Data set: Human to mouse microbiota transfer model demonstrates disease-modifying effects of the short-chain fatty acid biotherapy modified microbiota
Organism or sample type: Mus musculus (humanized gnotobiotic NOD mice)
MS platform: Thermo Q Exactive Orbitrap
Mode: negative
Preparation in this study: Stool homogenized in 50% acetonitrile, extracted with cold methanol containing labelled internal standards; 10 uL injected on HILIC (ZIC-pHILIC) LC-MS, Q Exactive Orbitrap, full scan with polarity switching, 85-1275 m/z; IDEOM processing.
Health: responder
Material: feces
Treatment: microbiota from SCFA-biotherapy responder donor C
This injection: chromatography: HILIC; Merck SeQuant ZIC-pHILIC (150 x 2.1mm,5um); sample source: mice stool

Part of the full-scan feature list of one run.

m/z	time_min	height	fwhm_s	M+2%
197.1183	4.68	2.0e6	14	-
127.0765	4.68	2.0e6	6	-
203.0835	4.68	2.0e6	10	-
583.2856	4.68	1.8e6	9	-
269.1759	4.68	1.8e6	5	-
539.2506	4.68	1.8e6	6	-
403.2321	4.68	1.7e6	6	-
237.5673	4.68	1.7e6	7	-
281.1393	4.68	1.7e6	8	-
199.0978	4.68	1.6e6	8	-
128.0352	4.68	1.6e6	13	-
157.0870	4.68	1.6e6	9	-
589.3026	4.68	1.6e6	10	-
315.1271	4.68	1.5e6	7	-
201.6021	4.68	1.5e6	5	-
387.1522	4.68	1.4e6	8	-
415.1872	4.68	1.4e6	7	-
336.1573	4.68	1.3e6	5	-
103.0399	4.68	1.3e6	4	-
503.2507	4.68	1.2e6	10	-
401.2178	4.69	3.0e6	6	-
400.1795	4.69	2.6e6	4	-
224.6087	4.69	2.4e6	6	-
458.2766	4.69	2.4e6	5	-
357.1912	4.69	2.4e6	7	-
565.3227	4.69	2.4e6	7	-
243.1243	4.69	2.2e6	10	-
289.1655	4.69	2.1e6	5	-
317.1972	4.69	2.0e6	4	-
201.1133	4.69	2.0e6	5	-
229.1449	4.69	2.0e6	6	-
491.2855	4.69	1.9e6	7	-
214.6097	4.69	1.9e6	4	-
339.1794	4.69	1.8e6	5	-
450.2237	4.69	1.8e6	8	-
365.1962	4.69	1.8e6	7	-
654.2996	4.69	1.7e6	10	-
244.6060	4.69	1.7e6	6	-
446.1562	4.69	1.7e6	8	-
340.1877	4.69	1.6e6	15	-
408.1481	4.69	1.5e6	8	-
284.1283	4.69	1.5e6	8	-
636.5276	4.69	1.5e6	5	-
303.2180	4.69	1.5e6	7	-
404.2107	4.69	1.4e6	5	-
319.2125	4.69	1.4e6	5	-
120.0124	4.69	1.4e6	5	-
299.1496	4.69	1.3e6	12	-
442.1923	4.69	1.2e6	5	-
300.1571	4.69	1.2e6	6	-
271.1913	4.69	1.1e6	4	-
543.2443	4.71	3.0e6	6	-
243.1143	4.71	2.9e6	10	-
271.1290	4.71	2.8e6	5	-
299.1863	4.71	2.6e6	5	-
540.2564	4.71	2.4e6	7	-
257.1761	4.71	2.4e6	5	-
266.1272	4.71	2.1e6	3	-
315.1817	4.71	2.0e6	9	-
275.1324	4.71	1.9e6	5	-
353.1964	4.71	1.8e6	10	-
426.1952	4.71	1.7e6	5	-
377.1972	4.71	1.7e6	8	-
241.1148	4.71	1.7e6	4	-
215.6175	4.71	1.5e6	5	-
128.0843	4.71	1.5e6	6	-
253.1453	4.71	1.5e6	5	-
149.0895	4.71	1.4e6	6	-
272.1463	4.71	1.4e6	7	-
141.0921	4.71	1.4e6	7	-
455.3164	4.71	1.3e6	14	-
219.1754	4.71	1.3e6	9	-
187.0968	4.71	1.1e6	8	-
301.1654	4.72	1.5e6	6	-
445.2012	4.72	1.5e6	7	-
500.3094	4.72	1.3e6	11	-
225.1608	4.74	1.6e6	15	-
279.1748	4.74	1.4e6	10	-
279.2836	4.75	1.4e6	9	-
329.1042	4.75	1.1e6	5	-
224.0929	4.75	8.3e5	7	-
279.1919	4.77	1.3e6	7	-
394.1329	4.77	1.2e6	12	-
354.2731	4.77	1.1e6	14	-
486.3310	4.78	1.4e6	14	-
455.3525	4.78	9.8e5	14	-
284.1132	4.78	8.5e5	6	-
112.9896	4.78	7.8e5	7	-
100.9854	4.80	1.2e6	13	-
112.9815	4.80	8.8e5	10	-
174.9858	4.80	8.5e5	10	-
363.2177	4.80	8.4e5	12	-
166.0541	4.80	7.4e5	11	-
96.9696	4.80	5.7e5	6	-
433.3322	4.81	1.2e6	12	-
304.2363	4.81	7.3e5	8	-
405.0492	4.81	5.2e5	5	-
305.1070	4.83	1.2e6	19	-
459.3751	4.83	1.1e6	16	-
303.0904	4.83	8.8e5	8	-
